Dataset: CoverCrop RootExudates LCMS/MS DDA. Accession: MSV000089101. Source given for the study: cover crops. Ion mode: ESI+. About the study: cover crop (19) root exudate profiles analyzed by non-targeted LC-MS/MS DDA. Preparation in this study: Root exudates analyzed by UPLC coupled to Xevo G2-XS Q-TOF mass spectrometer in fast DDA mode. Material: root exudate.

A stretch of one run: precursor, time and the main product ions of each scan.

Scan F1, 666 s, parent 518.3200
414.9861(100.0)|304.0871(73.3)|387.7822(73.3)|180.1398(62.2)|431.2677(60.0)|373.2296(57.8)|220.1700(53.3)|393.2890(53.3)|121.1023(51.1)|490.7752(51.1)|313.0256(48.9)|249.0700(46.6)|316.1729(46.6)|379.2179(46.6)|411.2913(46.6)|483.3025(46.6)|95.0864(44.4)|281.0524(44.4)|479.2710(44.4)|191.0336(42.2)|263.1281(42.2)|402.1571(42.2)

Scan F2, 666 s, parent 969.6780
314.7568(100.0)|602.7593(92.0)|631.8730(66.0)|675.7712(60.0)|879.0389(60.0)|860.5134(54.0)|591.2628(50.0)|899.2767(50.0)|944.8615(48.0)|647.1437(46.0)|888.9806(40.0)|929.9977(40.0)|750.6974(38.0)|670.7105(36.0)|900.1536(36.0)

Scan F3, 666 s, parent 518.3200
500.3768(100.0)|230.1236(98.4)|82.0815(70.0)|175.0244(60.0)|359.2804(56.7)|452.7938(56.7)|259.0849(48.3)|354.3077(45.0)|290.1310(41.7)|397.1407(40.0)|209.1161(36.7)|352.0114(36.7)|87.0468(33.3)|361.9325(33.3)|483.0786(33.3)|80.9508(31.7)|184.0654(31.7)|245.1334(31.7)|267.3064(31.7)|275.1572(31.7)|397.1222(31.7)|437.1341(31.7)

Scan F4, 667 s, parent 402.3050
320.1990(100.0)|320.7087(80.7)|149.0471(63.1)|276.0726(63.1)|361.1749(50.9)|55.0524(49.1)|218.0719(49.1)|268.9967(49.1)|325.0583(49.1)|361.2224(49.1)|211.1104(47.4)|360.3585(43.9)|272.1310(38.6)|278.0812(38.6)|343.1978(38.6)|69.0655(36.9)|220.1379(36.9)|321.2303(36.9)|288.2389(35.1)|343.2218(35.1)|238.1240(33.3)|344.1730(33.3)

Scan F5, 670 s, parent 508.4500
110.0632(100.0)|272.0648(71.2)|491.3383(65.7)|128.0697(58.9)|196.1020(54.8)|128.0794(49.3)|109.0604(42.5)|394.1745(41.1)|348.7985(39.7)|490.4677(39.7)|491.2942(38.4)|241.1112(34.2)|298.9753(34.2)|461.3402(32.9)|491.4665(32.9)|492.3537(32.9)|175.0733(31.5)|207.0230(31.5)|329.1715(31.5)|82.0720(28.8)|401.1977(28.8)|473.3566(28.8)

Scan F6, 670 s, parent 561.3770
419.2959(100.0)|526.3444(81.2)|448.9718(66.7)|387.0089(62.5)|526.3701(62.5)|105.0328(56.2)|363.1336(54.2)|525.4124(54.2)|475.2800(52.1)|479.0093(52.1)|317.1334(50.0)|339.2086(50.0)|410.2496(50.0)|291.1784(45.8)|464.3051(45.8)|208.1264(43.7)|285.1057(43.7)|315.1562(43.7)|473.1729(43.7)|516.3538(43.7)|321.1124(41.7)|349.0761(41.7)

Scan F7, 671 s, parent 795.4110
795.4198(100.0)|764.4907(5.2)|707.9229(5.1)|332.1478(4.3)|642.3253(4.2)|764.5810(4.0)|584.1542(3.1)|441.3696(2.6)|532.2646(2.6)|620.3832(2.6)|653.9982(2.6)|781.0755(2.6)|250.9084(2.3)|500.3426(2.3)|558.4814(2.3)|724.6486(2.3)

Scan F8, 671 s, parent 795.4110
795.4200(100.0)|690.5782(6.6)|424.0753(4.6)|571.3226(4.2)|294.2120(3.4)|564.0322(3.3)|587.9439(3.3)|568.8307(3.1)|637.4636(2.9)|665.9755(2.8)|343.7935(2.6)|529.2587(2.6)|591.7805(2.6)|754.9577(2.5)|762.0897(2.5)|514.9360(2.4)|625.2799(2.4)|627.2580(2.4)|337.8598(2.2)|398.2155(2.2)|600.6252(2.2)|738.5130(2.1)

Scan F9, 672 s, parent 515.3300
207.1390(100.0)|180.1068(95.9)|215.1395(85.5)|193.1302(68.8)|287.1724(62.5)|392.7203(56.3)|412.2655(54.2)|192.9496(50.0)|234.1015(50.0)|319.2889(45.8)|433.2601(45.8)|299.1367(43.8)|331.1863(43.8)|457.3417(43.8)|330.8470(41.7)|427.1466(41.7)|433.2233(41.7)|435.1453(41.7)|64.9768(39.6)|215.1956(39.6)|319.1277(39.6)|370.0345(39.6)

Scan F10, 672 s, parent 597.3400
554.5258(100.0)|444.1365(80.0)|565.3632(66.7)|524.2582(64.4)|195.1183(62.2)|228.1021(55.5)|517.0901(53.3)|109.1080(51.1)|385.1849(48.9)|581.4239(48.9)|85.0550(46.7)|357.0667(46.7)|140.0687(44.4)|388.0733(44.4)|477.0247(44.4)|539.3688(44.4)|481.2490(42.2)|130.0307(40.0)|288.8455(40.0)|353.1328(40.0)|517.1430(40.0)|517.2980(40.0)

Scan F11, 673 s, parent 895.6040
895.5968(100.0)|625.5375(16.2)|647.3347(9.7)|863.0638(8.5)|601.9272(7.5)|606.6700(4.8)|878.7889(4.4)|655.3850(4.2)|772.8320(4.2)|850.0519(4.2)|108.0615(4.0)|817.4042(4.0)|868.3742(4.0)|713.9907(3.8)|891.4962(3.8)|325.1512(3.6)|489.8267(3.6)|523.1967(3.6)|730.9634(3.6)|804.1518(3.6)|851.1097(3.6)|877.3455(3.6)

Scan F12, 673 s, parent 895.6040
895.5991(100.0)|403.3508(4.2)|838.4463(3.6)|810.8394(3.4)|871.0197(3.4)|518.8643(3.1)|613.0200(3.0)|809.1368(3.0)|832.3043(3.0)|652.9846(2.8)|542.4310(2.7)|718.3680(2.7)|821.0309(2.7)|855.4120(2.7)|855.2853(2.5)|879.2839(2.5)|376.1732(2.4)|799.6904(2.4)|878.0933(2.4)

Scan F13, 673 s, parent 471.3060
431.2260(100.0)|431.3242(82.2)|345.1457(75.6)|315.1607(73.3)|319.0738(73.3)|275.1056(55.6)|275.1588(53.3)|203.1272(51.1)|386.1768(51.1)|355.1794(48.9)|130.0408(46.7)|133.0996(44.4)|283.1887(44.4)|319.9755(44.4)|430.3088(44.4)|191.1589(40.0)|331.9650(40.0)|354.3204(40.0)|372.1260(40.0)|390.9827(40.0)|431.1926(40.0)

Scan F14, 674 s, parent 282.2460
95.0868(100.0)|135.1213(42.0)|83.0865(39.9)|93.0707(38.4)|79.0577(34.7)|97.1027(26.4)|81.0715(26.1)|159.0839(24.5)|69.0705(23.6)|97.0692(23.0)|81.0674(21.6)|107.0915(17.4)|121.1064(16.2)|111.0768(16.1)|55.0593(14.8)|240.2724(14.1)|96.0855(14.0)|125.0942(13.6)|77.0374(13.4)|134.0983(12.7)|67.0543(12.3)|83.0927(11.7)

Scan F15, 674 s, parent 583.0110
583.0166(100.0)|425.1781(79.6)|420.8215(51.1)|220.9994(48.7)|210.1551(44.6)|525.4418(41.5)|262.0391(39.2)|391.3536(39.2)|137.1131(36.8)|502.8204(34.4)|98.1002(30.9)|221.0714(28.5)|304.2314(28.5)|450.1521(28.5)|416.4810(26.1)|181.1761(24.9)|386.9062(24.9)|409.8318(24.9)|109.0275(23.8)|355.8812(23.8)|451.3011(23.8)|566.5632(23.8)

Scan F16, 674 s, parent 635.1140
235.2466(100.0)|385.1947(69.1)|436.7687(65.5)|133.1060(60.0)|453.1721(58.2)|345.2139(49.1)|249.1167(43.6)|500.2357(43.6)|617.4810(43.6)|522.2930(36.4)|585.8044(36.4)|608.3745(36.4)|412.3097(34.5)|278.9042(32.7)|617.4572(32.7)

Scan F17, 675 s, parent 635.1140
608.3789(100.0)|601.8732(50.8)|361.2244(49.3)|323.0625(43.5)|445.9676(43.5)|180.9116(40.6)|447.3914(39.2)|549.8636(39.2)|341.8180(34.8)|521.2286(34.8)|547.3810(33.4)|351.7569(31.9)|402.2158(31.9)|514.0836(31.9)|594.9246(31.9)|362.9309(30.5)|225.0867(29.0)|418.1555(29.0)|450.2065(29.0)|453.9926(29.0)|594.2690(29.0)|211.9663(27.6)

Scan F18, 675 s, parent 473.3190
217.1905(100.0)|401.1712(87.8)|289.9192(81.8)|294.0231(69.7)|391.2941(66.6)|223.9406(63.6)|358.1526(63.6)|360.1119(63.6)|140.0629(60.6)|149.9740(60.6)|199.1303(60.6)|330.0565(60.6)|377.2262(60.6)|273.1348(57.6)|389.2275(57.6)|266.1979(54.5)|315.8018(54.5)|319.2946(54.5)|321.1179(54.5)|399.2140(54.5)|414.3215(54.5)|415.4328(54.5)

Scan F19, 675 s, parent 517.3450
477.2879(100.0)|284.9893(94.3)|517.3479(88.2)|155.0321(64.2)|359.1536(54.7)|407.0647(52.8)|392.9000(51.0)|289.9881(47.2)|138.0337(43.4)|241.0756(39.6)|161.0220(35.9)|206.0742(35.9)|317.2080(35.9)|147.0997(34.0)|165.0914(34.0)|316.1339(34.0)|345.1506(34.0)|402.1570(34.0)|436.9784(34.0)|481.2639(34.0)

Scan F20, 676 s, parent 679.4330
679.4373(100.0)|191.0319(13.9)|598.8521(10.9)|621.7838(10.9)|325.1065(8.9)|506.3022(8.0)|337.2267(7.4)|399.1291(7.4)|486.9781(7.1)|181.0790(6.8)|312.2644(6.8)|370.2234(5.9)|434.4423(5.9)|444.2628(5.9)|529.0767(5.9)|149.0159(5.6)|248.2021(5.6)|565.2224(5.3)|617.3388(5.3)|636.2808(5.3)

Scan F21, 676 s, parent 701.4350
668.4189(100.0)|495.1329(73.7)|433.3282(63.2)|559.4653(54.4)|177.1137(42.1)|602.3262(38.6)|125.0990(35.1)|661.7778(35.1)|666.1368(35.1)|354.1460(31.6)

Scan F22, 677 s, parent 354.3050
254.8681(100.0)|164.8745(86.1)|137.1322(73.6)|109.0968(50.0)|147.1170(44.4)|95.0875(43.8)|235.2081(39.6)|105.0700(36.8)|269.1492(36.1)|97.0654(32.6)|123.1196(31.9)|135.1140(28.5)|189.1745(28.5)|155.1464(27.8)|83.0884(27.1)|121.0956(27.1)|137.0990(27.1)|149.1286(27.1)|109.1079(26.4)|110.1028(22.9)|217.0838(21.5)|336.1852(20.8)

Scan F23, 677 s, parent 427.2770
301.1339(100.0)|301.1482(96.8)|189.0235(56.6)|80.9529(33.8)|171.0196(31.5)|280.1044(31.5)|387.1689(31.5)|231.1426(29.9)|173.0982(21.2)|371.1587(19.7)|170.9980(18.9)|221.2174(18.9)|323.2362(18.9)|215.0692(17.3)|371.3738(17.3)|171.0067(16.5)|314.1255(16.5)|316.1219(16.5)|131.0792(15.7)|192.1034(15.7)|302.1499(15.7)|80.9471(15.0)

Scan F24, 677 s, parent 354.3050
97.1028(100.0)|254.8748(94.6)|95.0833(55.0)|147.1154(51.7)|83.0829(43.8)|133.1109(42.4)|164.8768(38.9)|301.3091(37.1)|161.1378(36.6)|149.1343(31.9)|84.0999(26.1)|133.1023(25.0)|150.0928(25.0)|249.2260(25.0)|107.0885(24.8)|83.0887(23.8)|139.1105(23.2)|254.1577(23.2)|95.0873(23.1)|71.0871(22.1)|69.0694(21.5)|81.0732(21.5)

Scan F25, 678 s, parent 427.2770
301.1457(100.0)|189.0161(61.6)|386.1800(30.6)|380.8412(24.7)|171.0025(21.0)|369.3029(19.7)|302.1614(17.0)|127.1065(13.7)|302.1457(13.7)|189.0259(13.4)|387.1762(12.4)|171.0176(11.7)|217.1234(10.7)|118.0208(10.4)|95.0824(10.0)|389.2324(9.0)|315.1724(8.7)|356.7193(8.4)|190.0159(8.0)|356.2391(8.0)|183.1220(7.7)|316.1677(7.7)

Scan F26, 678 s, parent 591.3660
591.3684(100.0)|436.3011(34.4)|117.0956(28.8)|421.2152(20.7)|469.2358(20.7)|104.1103(19.4)|131.0777(18.8)|376.3149(18.2)|500.1721(15.6)|322.2408(15.0)|261.0568(14.4)|347.2913(13.1)|289.2249(12.5)|364.8780(12.5)|424.0768(12.5)|575.3665(12.5)|429.0527(11.9)|135.0602(11.3)|220.1086(11.3)|307.1504(11.3)|318.2159(11.3)|463.2575(11.3)

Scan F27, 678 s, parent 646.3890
499.7317(100.0)|629.3409(100.0)|541.3474(88.6)|440.3437(72.7)|532.9462(72.7)|463.7516(63.7)|496.3233(61.4)|140.0636(54.5)|414.1716(54.5)|239.0825(50.0)|323.3388(50.0)|113.1105(47.7)|300.1872(45.5)|371.2319(43.2)|523.1514(43.2)|599.3223(43.2)|523.1904(40.9)|530.2555(40.9)

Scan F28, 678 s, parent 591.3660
591.3675(100.0)|176.1407(27.4)|260.8957(21.1)|216.9227(20.4)|249.2221(19.0)|263.1234(18.3)|149.1398(17.6)|459.1344(17.6)|437.2301(16.9)|460.8790(15.5)|304.1819(14.1)|469.9626(14.1)|581.8480(14.1)|104.1045(13.4)|291.1963(13.4)|218.9223(12.7)|219.0131(12.7)|462.8083(12.7)|531.3525(12.7)

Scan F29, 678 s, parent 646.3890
646.3828(100.0)|526.3478(48.5)|609.3115(36.4)|177.1193(34.3)|287.0703(26.3)|448.2946(26.3)|624.3994(26.3)|385.1847(25.2)|370.2383(24.2)|261.0413(23.2)|278.1698(22.2)|183.1034(21.2)|254.9182(21.2)|379.0027(21.2)|463.7963(21.2)|495.3001(21.2)|521.8389(21.2)|606.3021(20.2)|499.3516(19.2)|578.3812(19.2)|231.0619(18.2)|274.9321(18.2)

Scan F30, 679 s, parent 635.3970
550.0510(100.0)|325.0796(88.6)|538.5034(63.6)|391.2498(61.4)|280.1167(56.8)|375.1706(54.5)|415.0103(54.5)|506.8432(54.5)|594.9725(52.3)|393.2554(50.0)|274.1670(47.7)|291.2347(47.7)|362.2945(47.7)|382.9561(47.7)|90.0663(45.5)|547.3254(45.5)|608.3643(45.5)|507.2327(43.2)|312.8492(40.9)|509.8824(40.9)|567.2477(40.9)|599.5609(40.9)

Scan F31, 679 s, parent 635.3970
245.2361(100.0)|544.3212(81.2)|384.9275(64.6)|439.1933(64.6)|133.1037(56.2)|600.3901(56.2)|618.3500(56.2)|474.2693(54.2)|452.3575(52.1)|190.9586(50.0)|164.9898(47.9)|207.0836(47.9)|218.9174(47.9)|533.3809(43.8)|166.0870(41.7)|293.1351(41.7)|400.9174(41.7)|591.3076(41.7)|608.3822(39.6)|478.3329(37.5)|545.4042(37.5)|608.8108(37.5)

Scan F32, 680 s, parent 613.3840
505.2603(100.0)|340.0506(69.4)|411.0286(59.2)|502.3084(51.0)|133.0904(49.0)|181.0838(49.0)|545.3995(46.9)|246.1223(44.9)|555.8867(44.9)|466.0787(42.9)|531.3166(42.9)|282.0533(40.8)|334.9334(40.8)|357.0736(40.8)|469.9828(38.8)|276.0414(36.7)|289.2537(36.7)|477.1614(36.7)

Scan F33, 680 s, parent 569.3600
549.3447(100.0)|89.0660(39.8)|133.0842(39.7)|177.1076(37.2)|445.1425(37.2)|117.0945(33.3)|385.2642(32.0)|428.2375(32.0)|355.1370(31.3)|267.0906(30.8)|311.2957(28.2)|468.4521(26.9)|89.0602(25.6)|327.1636(25.6)|345.7584(25.6)|266.1468(24.4)|349.2321(24.4)|436.1420(24.4)|526.2491(24.4)|355.1263(23.8)|133.0923(23.1)|194.9568(23.1)

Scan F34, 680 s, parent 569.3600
181.1654(100.0)|177.1154(91.6)|541.2310(51.7)|89.0526(48.3)|355.1597(41.7)|534.3485(41.7)|450.9796(40.0)|206.0184(38.3)|332.8491(38.3)|529.1270(36.6)|542.5854(35.0)|133.0816(33.3)|246.9427(33.3)|403.3563(33.3)|500.9767(33.3)|369.8062(31.7)|372.1825(31.7)|490.8704(31.7)|533.2609(31.7)|335.2485(30.0)|350.9038(30.0)

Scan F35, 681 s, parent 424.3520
306.2806(100.0)|278.3077(40.5)|306.2944(24.6)|365.1949(14.7)|194.1866(13.3)|138.1314(13.2)|109.0999(12.5)|222.2177(12.2)|138.1238(11.8)|166.0931(9.2)|175.1074(9.2)|71.0882(8.3)|191.0028(8.1)|215.8970(7.8)|379.3078(7.2)|180.1685(7.1)|124.1092(6.9)|232.1918(6.9)|236.2379(6.9)|168.1449(6.7)|206.1932(6.7)|209.2074(6.7)

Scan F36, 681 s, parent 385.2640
166.8752(100.0)|304.2119(69.8)|249.1442(60.5)|287.1906(60.5)|345.1587(55.8)|296.1600(53.5)|303.1307(53.5)|273.0683(48.8)|145.0564(44.2)|256.9518(44.2)|82.9467(41.9)|109.1030(41.9)|165.0038(41.9)

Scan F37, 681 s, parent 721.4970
721.5041(100.0)|677.0370(3.9)|369.3015(3.6)|622.3579(3.1)|150.0931(3.0)|367.3047(2.8)|490.8340(2.3)|640.3282(2.3)|389.7033(2.2)|502.2475(2.2)|646.7936(2.2)|664.8783(2.2)|298.0690(2.1)|362.9414(2.1)|231.1033(2.0)|370.3679(2.0)|468.3089(2.0)|492.2750(2.0)|690.3191(2.0)

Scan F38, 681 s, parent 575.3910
558.2443(100.0)|376.3248(87.8)|140.0730(85.3)|389.2841(65.8)|465.3517(63.4)|557.4534(61.0)|329.3146(53.6)|432.5163(51.2)|133.1033(48.8)|232.0565(48.8)|359.1585(48.8)|559.4158(48.8)|177.1341(46.3)|404.3592(46.3)|496.2061(46.3)|125.0904(43.9)|336.9264(43.9)|433.2569(43.9)|535.2394(43.9)|538.0897(43.9)|553.3551(43.9)

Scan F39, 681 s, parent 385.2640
232.1489(100.0)|385.2692(87.0)|82.0737(68.1)|194.0896(61.7)|149.9504(53.2)|213.0636(51.1)|230.7452(51.1)|164.9814(42.6)|285.0589(42.6)|320.1208(42.6)|344.2129(42.6)|344.3630(42.6)|135.0816(40.4)|137.0673(40.4)|220.1005(40.4)|258.1602(40.4)|368.2971(40.4)|254.9823(38.3)

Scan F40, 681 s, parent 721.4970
721.5021(100.0)|579.0113(4.9)|373.1904(4.8)|681.4734(3.2)|57.0348(3.1)|518.8247(3.1)|269.1602(2.8)|565.2759(2.7)|524.4240(2.6)|668.0549(2.4)|338.9575(2.3)|419.7224(2.3)|456.9117(2.3)|477.8319(2.3)|500.6996(2.3)|589.5734(2.3)|704.4897(2.3)

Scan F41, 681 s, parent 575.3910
358.1867(100.0)|535.2266(69.8)|553.3478(61.9)|564.5110(49.2)|254.1342(44.4)|514.3676(42.9)|556.3865(42.9)|193.1584(41.3)|221.1599(39.7)|317.9555(36.5)|236.8974(34.9)|405.2018(33.3)|405.3276(31.7)|219.9882(30.2)|262.9256(30.2)|330.1794(30.2)|459.2558(28.6)|514.4448(28.6)

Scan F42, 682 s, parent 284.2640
172.1694(100.0)|102.0962(13.2)|228.2321(13.2)|173.1700(8.4)|88.0843(7.2)|185.1485(7.0)|215.8877(6.8)|92.0584(6.3)|102.9743(5.5)

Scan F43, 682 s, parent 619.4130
229.8052(100.0)|389.2988(63.0)|575.7714(57.4)|502.2691(55.6)|389.0865(53.7)|557.4111(51.9)|583.3561(51.9)|288.1313(46.3)|445.0626(46.3)|601.9737(46.3)|127.0680(44.5)|219.0293(44.5)|261.1813(44.5)|433.9592(44.5)|321.1668(42.6)|591.3811(40.8)|461.0127(38.9)|524.8625(38.9)|204.1409(37.0)|227.1298(37.0)|319.0978(37.0)|451.2206(37.0)

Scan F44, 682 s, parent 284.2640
172.1760(100.0)|172.1648(88.1)|60.0467(26.8)|81.0739(19.7)|228.2340(19.2)|173.1761(17.8)|67.0536(9.0)|88.0752(8.5)|102.0939(8.5)|71.0930(7.8)|108.0930(7.3)|86.1115(7.1)|116.1160(7.1)|86.0596(6.6)|97.1019(6.6)|148.0894(5.7)|109.1044(5.2)|57.0750(4.7)|211.1492(4.7)|122.9744(4.5)|125.1026(4.5)|131.1069(4.5)

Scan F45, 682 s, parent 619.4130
364.8614(100.0)|559.4902(76.9)|449.1817(57.7)|108.0823(48.1)|145.1067(48.1)|581.3437(42.3)|153.1355(38.5)|389.2641(38.5)|167.1430(34.6)|188.1141(34.6)|249.1140(34.6)|261.1482(34.6)|273.1392(34.6)|336.1532(34.6)

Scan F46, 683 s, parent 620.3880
620.3931(100.0)|287.0187(17.7)|483.7910(14.9)|580.2725(14.9)|517.9590(12.9)|602.3856(12.9)|428.3567(12.5)|426.8982(12.0)|380.0826(11.0)|358.1356(10.5)|576.4897(10.5)|533.0643(10.1)|133.0845(9.6)|579.2151(9.6)|427.0969(9.1)|291.1566(8.6)|365.2511(8.6)|400.7524(8.6)|483.7357(8.6)|617.9488(8.6)

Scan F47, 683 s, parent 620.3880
620.3828(100.0)|208.1416(49.2)|394.1961(29.7)|576.4524(28.0)|151.0177(23.7)|405.2018(22.9)|307.0997(22.0)|382.9240(21.2)|518.8609(18.7)|608.6407(18.7)|298.2443(17.8)|365.1275(17.8)|399.8860(17.8)|579.4412(17.8)|598.3259(17.0)|392.3419(16.1)|411.8530(16.1)|423.0640(16.1)|612.6082(16.1)|103.0142(15.3)|120.0455(15.3)|129.0914(15.3)

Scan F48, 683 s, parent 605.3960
186.1291(100.0)|504.9639(79.5)|213.1322(76.9)|392.8350(76.9)|276.9402(74.3)|279.1941(74.3)|408.2704(66.6)|344.8909(58.9)|536.9655(58.9)|566.2866(58.9)|576.2184(58.9)|305.2106(56.4)|307.2567(53.8)|313.2619(53.8)|542.3140(53.8)|126.0013(51.3)|336.2287(51.3)|339.2594(51.3)|343.1718(51.3)|472.2408(51.3)|192.9272(48.7)|321.9347(46.1)

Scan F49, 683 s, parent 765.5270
765.5261(100.0)|117.0748(13.6)|338.1897(12.9)|552.2894(12.1)|521.3799(10.0)|597.3201(8.9)|462.7262(8.6)|725.0344(8.6)|746.6520(8.6)|494.6628(8.2)|407.8015(7.9)|296.8056(7.5)|355.2087(7.1)|609.2209(7.1)|475.6549(6.8)|608.6392(6.8)|751.3807(6.8)|510.2982(6.4)|649.3909(6.4)|664.1033(6.4)|697.0694(6.4)

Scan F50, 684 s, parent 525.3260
89.0713(100.0)|507.2961(46.6)|256.2646(41.8)|199.0524(22.6)|327.2088(19.2)|243.1439(18.5)|387.1368(17.8)|391.0887(16.4)|89.0598(15.8)|221.1406(15.1)|133.0837(14.4)|226.1505(14.4)|227.2267(14.4)|395.7127(14.4)|477.3312(14.4)|89.0511(13.7)|136.1247(13.7)|297.2845(13.7)|463.3608(13.7)|515.6526(13.7)|256.2800(13.0)|296.9784(13.0)

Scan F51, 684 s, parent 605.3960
153.0894(100.0)|241.0623(94.8)|437.2384(74.7)|389.8684(69.2)|437.2245(69.2)|301.1370(61.5)|465.2206(61.5)|556.8526(61.5)|569.3677(61.5)|519.9492(53.8)|576.3591(53.8)|437.1787(51.3)|524.1442(48.7)|533.3459(48.7)|345.2316(46.1)|346.9774(46.1)

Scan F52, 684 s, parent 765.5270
625.5073(100.0)|703.4572(95.7)|747.4704(63.8)|300.8062(61.7)|730.4252(61.7)|337.9736(55.3)|407.1095(51.0)|613.1527(51.0)|723.9045(51.0)|653.3860(48.9)|164.9236(42.5)|760.8552(40.4)

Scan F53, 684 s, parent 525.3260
133.0831(100.0)|409.1002(64.0)|256.2742(52.3)|327.2167(46.1)|297.2669(44.6)|388.7565(33.7)|485.2950(32.6)|256.2505(30.3)|221.1489(28.1)|385.1904(28.1)|117.9584(27.0)|360.1728(27.0)|256.2649(25.0)|237.1097(24.7)|414.3224(24.7)|425.0461(24.7)|297.2778(24.0)|159.0772(23.6)|239.1480(23.6)|284.2934(23.6)|385.1774(23.6)|479.8227(23.6)

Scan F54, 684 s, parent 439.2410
327.1404(100.0)|281.1402(28.7)|328.1399(11.4)|207.0655(7.9)|137.1430(7.6)|172.1177(7.0)|253.0711(6.6)|229.1594(5.6)|323.1730(5.6)|166.1632(4.2)

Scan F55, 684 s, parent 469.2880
429.2161(100.0)|266.1200(66.3)|317.2153(58.3)|211.9912(54.3)|259.1309(54.3)|121.0989(50.2)|227.0153(50.2)|382.9033(50.2)|413.1878(44.2)|429.2022(41.4)|89.0563(40.2)|156.1029(40.2)|385.1783(40.2)|451.2012(40.2)|217.0786(38.2)|325.0749(36.2)|441.3175(36.2)

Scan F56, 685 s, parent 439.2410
327.1403(100.0)|281.1358(18.0)|327.1606(8.4)|399.2347(7.7)|383.2124(7.3)|439.2430(6.2)|225.0700(4.9)|281.1192(4.6)|175.0354(4.2)

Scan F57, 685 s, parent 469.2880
187.1678(100.0)|429.2216(95.4)|325.2197(88.7)|370.8134(84.1)|373.1904(84.1)|354.0372(77.3)|298.6933(61.3)|392.0137(59.1)|282.8170(54.5)|95.0840(52.3)|219.0714(50.0)|249.1829(50.0)|203.1807(47.7)|383.1617(47.7)|89.0594(45.5)|371.1827(45.5)|386.7057(45.5)|387.1016(45.5)|433.3670(45.5)|451.3355(45.5)|213.8292(43.2)|262.1134(43.2)

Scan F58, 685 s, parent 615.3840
564.6891(100.0)|615.3845(95.1)|462.3432(75.4)|178.1211(72.1)|530.8373(52.4)|447.4292(49.2)|598.8486(47.5)|173.1229(39.4)|597.4579(39.4)|367.2210(37.7)|597.4156(37.7)|218.9952(36.1)|301.0804(36.1)|497.3358(34.4)|101.0951(32.8)|528.8880(32.8)|353.2160(31.2)|434.8268(31.2)|480.8721(31.2)|499.2419(31.2)|178.1057(29.5)|237.1579(29.5)

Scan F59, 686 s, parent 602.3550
579.2976(100.0)|400.2498(67.3)|521.2012(63.2)|258.8311(61.2)|498.0914(51.0)|203.0733(49.0)|559.4489(49.0)|445.2368(44.9)|441.6986(42.8)|520.3053(42.8)|364.9859(40.8)|408.9523(40.8)|561.3857(40.8)|562.3619(40.8)|196.1174(38.8)|460.9997(36.7)|483.3729(36.7)

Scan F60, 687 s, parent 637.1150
461.0139(100.0)|348.1957(95.1)|531.4590(80.5)|279.1248(78.0)|569.3103(75.6)|619.3929(61.0)|263.1996(58.5)|229.0841(51.2)|282.2755(46.3)|484.4728(46.3)|617.8099(46.3)|147.0634(43.9)|167.0708(43.9)|274.1932(43.9)|450.2799(43.9)|454.6960(43.9)|594.9512(43.9)|596.7790(43.9)

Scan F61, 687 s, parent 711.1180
711.1245(100.0)|652.3207(9.3)|480.6848(7.7)|698.7590(6.0)|636.8571(5.5)|220.8976(4.9)|115.1001(4.8)|365.8276(4.8)|152.1152(4.4)|485.2609(4.0)|545.2333(4.0)|374.7211(3.8)|593.6709(3.8)|387.3241(3.7)|417.0282(3.7)|263.1646(3.5)|403.1425(3.5)|301.0685(3.3)|458.1956(3.3)|544.2964(3.3)|626.0558(3.3)|653.3492(3.3)

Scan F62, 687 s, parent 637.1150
590.4056(100.0)|554.9713(67.4)|341.1603(57.2)|378.2792(53.1)|362.4270(51.0)|313.2338(44.9)|597.3514(44.9)|597.4083(44.9)|163.0726(42.9)|215.1257(42.9)|287.8427(42.9)|133.0874(40.8)|464.1881(40.8)|244.8388(38.8)|299.2631(36.7)|424.3207(36.7)|438.7939(36.7)

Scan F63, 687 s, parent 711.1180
711.1235(100.0)|376.1473(16.8)|549.4962(6.5)|334.8306(5.9)|312.8903(5.5)|492.3326(5.5)|377.1227(4.0)|433.3172(4.0)|326.2874(3.8)|596.2213(3.8)|625.4667(3.8)|295.1808(3.6)|309.2265(3.6)|654.3432(3.6)|679.3648(3.6)|693.3332(3.6)
